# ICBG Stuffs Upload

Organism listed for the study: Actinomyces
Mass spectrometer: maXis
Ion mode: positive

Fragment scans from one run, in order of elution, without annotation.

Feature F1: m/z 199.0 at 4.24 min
87.4:328 94.4:339 118.9:305 121.0:444 122.9:439 139.0:583 157.0:999 159.0:882 175.0:500 177.0:677

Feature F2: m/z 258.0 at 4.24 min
88.5:463 102.1:554 175.9:454 198.9:699 216.9:999 218.9:509 230.9:590 234.9:527 236.9:572 249.1:509

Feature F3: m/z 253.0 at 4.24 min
50.6:214 62.3:230 142.1:238 167.9:318 178.4:250 186.8:250 198.9:640 216.9:890 217.9:218 234.9:999

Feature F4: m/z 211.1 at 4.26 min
107.0:724 116.9:606 117.0:795 125.0:716 134.0:503 134.0:606 138.1:645 143.0:527 144.0:999 194.9:708

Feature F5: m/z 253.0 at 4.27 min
121.0:331 136.9:357 176.9:350 191.9:389 198.9:967 216.9:999 219.6:337 235.0:876 236.9:383 253.0:409

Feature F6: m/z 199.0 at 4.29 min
56.4:412 67.7:320 86.6:302 134.9:813 139.0:558 140.0:308 141.0:337 157.0:517 175.0:999 177.0:639

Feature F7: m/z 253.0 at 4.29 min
120.1:253 146.9:298 196.9:303 198.9:517 216.9:532 218.9:273 234.9:999 236.9:249 238.9:268 251.0:263

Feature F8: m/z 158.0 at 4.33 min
59.5:565 90.0:575 98.0:490 107.0:452 116.0:452 116.9:584 120.9:631 134.0:999 135.4:509 143.0:443

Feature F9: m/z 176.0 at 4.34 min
121.0:551 124.7:504 135.1:495 139.0:775 139.0:476 140.0:495 141.0:476 151.1:504 157.0:999 165.1:504

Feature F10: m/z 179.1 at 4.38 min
107.5:652 133.1:521 134.0:554 134.9:489 135.1:478 141.0:999 151.1:521 164.1:945 165.1:467 179.1:793

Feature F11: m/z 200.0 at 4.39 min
62.2:385 116.9:424 123.0:483 139.0:999 141.0:836 157.0:699 159.0:712 175.0:457 177.0:640 198.0:392

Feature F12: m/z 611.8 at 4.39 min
57.3:721 159.1:611 185.1:577 325.2:555 390.3:599 396.1:566 431.2:999 432.2:555 467.8:621 546.7:644

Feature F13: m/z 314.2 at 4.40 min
145.1:749 146.1:470 158.1:833 159.1:529 172.1:738 200.1:999 201.1:839 243.1:636 276.9:696 294.9:535

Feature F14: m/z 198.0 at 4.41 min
121.0:440 122.9:793 139.0:473 140.0:360 157.0:706 159.0:360 169.0:366 175.0:946 177.0:999 193.0:360

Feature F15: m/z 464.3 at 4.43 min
112.1:270 141.1:594 152.1:315 183.1:261 195.1:866 237.1:999 238.1:247 240.1:338 273.2:469 299.2:507

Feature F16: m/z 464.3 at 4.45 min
112.1:281 141.1:258 183.1:267 194.1:237 195.1:999 211.2:323 237.1:831 273.2:235 299.2:452 300.2:202

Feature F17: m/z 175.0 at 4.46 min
89.0:270 114.5:337 116.0:342 127.0:298 139.0:275 140.0:309 140.9:309 155.0:342 157.0:399 175.0:999

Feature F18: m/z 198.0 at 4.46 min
54.6:383 70.7:390 81.4:404 121.0:951 139.0:540 139.0:630 141.0:637 157.0:684 175.0:999 177.0:678

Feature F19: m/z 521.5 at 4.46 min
129.1:646 201.1:529 218.1:598 270.1:539 276.2:999 288.4:685 303.1:529 339.2:558 368.5:568 480.5:715

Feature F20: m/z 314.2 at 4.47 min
131.1:362 146.1:254 158.1:249 158.1:425 159.1:634 173.1:300 186.1:345 200.1:999 296.1:390 314.2:365

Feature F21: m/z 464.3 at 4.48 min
50.5:507 123.7:453 131.0:437 162.3:445 195.1:663 201.1:999 237.1:531 338.9:515 371.2:515 414.3:570

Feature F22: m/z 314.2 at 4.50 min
119.1:250 145.1:290 146.1:358 158.1:267 159.1:361 172.1:999 186.1:265 200.1:734 296.1:323 314.2:325

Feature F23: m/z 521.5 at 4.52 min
45.4:621 112.1:677 130.1:655 250.9:999 315.1:721 368.9:699 410.9:621 476.8:644 507.9:699 515.2:621

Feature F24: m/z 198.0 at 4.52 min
52.4:281 78.4:320 116.9:348 123.0:348 131.0:275 139.0:528 157.0:505 169.0:337 175.0:999 177.0:623

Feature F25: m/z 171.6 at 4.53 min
71.5:737 98.0:515 113.0:706 116.9:999 123.0:525 132.1:504 134.0:585 135.0:494 148.9:525 151.0:646

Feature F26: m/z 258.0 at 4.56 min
105.0:515 134.0:474 135.0:474 176.9:484 200.4:494 200.9:546 222.9:639 235.0:876 236.9:484 248.9:999

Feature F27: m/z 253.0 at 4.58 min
146.1:508 149.6:663 158.6:516 168.9:532 198.9:934 200.9:975 208.9:483 216.9:549 234.9:999 238.9:532

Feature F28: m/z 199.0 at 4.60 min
50.4:335 52.8:358 59.2:347 139.0:421 140.0:485 141.0:618 157.0:987 159.0:508 175.0:999 177.0:323

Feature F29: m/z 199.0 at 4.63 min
121.0:802 139.0:537 140.8:335 146.0:345 157.0:999 159.0:436 159.0:308 159.0:526 159.6:340 175.0:967

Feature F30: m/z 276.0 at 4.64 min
139.3:272 141.1:272 150.5:272 158.0:302 158.9:302 193.1:262 198.9:391 216.9:341 218.9:331 235.0:999

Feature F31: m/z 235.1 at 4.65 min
121.0:505 126.9:494 134.9:591 157.9:709 168.9:526 180.9:505 198.9:999 201.9:580 216.9:569 234.9:548

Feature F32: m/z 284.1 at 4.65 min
92.0:258 109.1:290 125.0:267 130.1:999 133.1:244 155.1:221 185.1:226 192.9:216 255.2:304 261.9:258

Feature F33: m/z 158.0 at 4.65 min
89.5:460 90.0:521 98.0:469 107.0:434 125.0:400 134.0:999 134.9:825 143.0:878 144.0:547 147.5:391

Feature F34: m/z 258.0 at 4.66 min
55.0:495 78.0:514 170.5:411 198.9:999 200.9:523 208.1:514 234.9:728 235.0:812 236.9:448 253.0:476

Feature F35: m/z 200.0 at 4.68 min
122.9:955 125.9:339 139.0:993 141.0:710 142.0:339 157.0:999 158.0:383 159.0:798 175.0:452 177.0:993

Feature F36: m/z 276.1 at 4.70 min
122.1:351 149.1:309 153.0:539 171.0:351 180.9:303 192.9:303 198.9:999 208.9:309 235.0:618 237.0:357

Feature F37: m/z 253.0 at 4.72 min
175.0:278 198.9:808 200.9:319 214.9:299 216.9:474 219.9:299 235.0:999 235.9:283 236.9:371 252.9:505

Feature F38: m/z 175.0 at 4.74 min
89.9:389 116.0:376 117.0:389 124.0:389 127.9:422 139.0:487 140.9:389 157.0:928 159.0:467 175.0:999

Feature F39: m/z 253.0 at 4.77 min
108.9:201 168.9:245 169.9:179 180.9:251 198.9:918 208.9:223 216.9:609 235.0:999 238.9:214 253.0:471

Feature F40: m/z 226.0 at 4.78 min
121.0:944 123.0:560 139.0:955 150.1:549 157.0:999 166.5:549 167.0:944 168.0:538 168.9:560 173.3:582

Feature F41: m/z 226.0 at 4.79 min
102.0:389 116.9:364 121.0:771 139.0:370 145.0:438 148.9:419 167.0:826 175.0:999 194.0:407 210.9:382

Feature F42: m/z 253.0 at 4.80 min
128.1:271 151.9:220 174.4:250 175.0:233 180.9:436 198.9:999 204.9:267 219.9:207 231.1:207 234.9:309

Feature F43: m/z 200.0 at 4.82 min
107.0:371 122.9:580 135.0:351 139.0:614 141.0:999 157.0:587 159.0:405 159.0:344 175.0:554 177.0:364

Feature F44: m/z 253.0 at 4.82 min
129.5:270 180.9:417 197.4:275 198.9:374 199.9:284 216.9:597 221.9:251 235.0:999 235.0:246 235.9:341

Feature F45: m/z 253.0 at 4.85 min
53.2:321 134.4:276 150.0:396 164.0:310 198.9:683 211.9:321 216.9:459 234.9:999 236.9:488 240.9:287

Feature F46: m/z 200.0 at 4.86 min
121.0:719 138.9:999 139.0:932 141.0:365 157.0:735 158.0:589 159.0:505 174.0:370 175.0:892 177.0:651

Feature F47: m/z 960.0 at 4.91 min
53.9:301 78.6:295 143.1:301 155.1:365 182.1:282 351.2:365 357.2:288 436.2:397 670.1:999 773.9:365

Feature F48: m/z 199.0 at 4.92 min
121.0:324 122.9:379 139.0:731 141.0:555 142.0:291 157.0:990 158.0:361 159.0:324 175.0:999 175.0:500

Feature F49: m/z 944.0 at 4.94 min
90.2:747 251.2:389 290.1:421 414.2:494 462.8:421 697.4:400 707.7:410 785.7:568 809.6:379 944.0:999

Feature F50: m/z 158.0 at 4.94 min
89.0:475 100.2:359 107.0:543 119.2:446 120.9:437 125.0:727 134.0:999 134.5:485 136.0:611 153.0:446

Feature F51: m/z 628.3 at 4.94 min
123.1:568 150.1:536 196.1:526 214.2:473 319.0:568 431.2:999 432.2:725 432.8:683 596.4:610 625.4:778

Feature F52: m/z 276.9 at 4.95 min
52.5:284 54.9:252 134.9:258 159.8:321 198.9:999 202.8:310 216.9:594 235.0:468 261.4:258 264.1:268

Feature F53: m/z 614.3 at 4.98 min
106.4:308 150.1:320 195.1:460 214.1:337 237.1:493 254.2:329 368.2:329 388.2:489 413.2:354 431.2:999

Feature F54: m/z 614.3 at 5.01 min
195.1:999 237.1:959 238.1:273 301.2:273 329.2:293 431.2:745 431.8:308 432.2:472 512.8:358 596.3:388

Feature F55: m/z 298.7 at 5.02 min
121.0:673 136.4:662 144.0:532 166.0:521 183.1:510 185.0:456 194.9:999 249.0:543 260.1:565 293.4:597

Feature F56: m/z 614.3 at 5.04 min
112.1:525 120.1:535 130.4:535 133.1:535 150.1:545 237.1:737 431.2:999 432.2:525 465.2:555 597.4:636

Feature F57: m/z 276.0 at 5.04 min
133.9:397 154.0:381 180.0:412 195.1:412 198.9:381 199.9:381 200.9:420 216.9:999 230.9:503 235.0:808

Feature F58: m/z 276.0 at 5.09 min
133.0:239 148.6:259 161.4:259 198.9:537 205.9:253 221.2:244 223.4:249 235.0:999 253.0:253 262.4:293

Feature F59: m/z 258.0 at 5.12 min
54.7:309 119.1:394 198.9:999 200.9:309 218.9:559 234.8:381 234.9:868 236.9:631 253.0:434 255.0:355

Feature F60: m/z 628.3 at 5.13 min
141.1:683 164.1:424 190.3:424 226.1:560 237.1:611 338.7:431 368.2:575 431.2:999 531.8:474 552.8:460
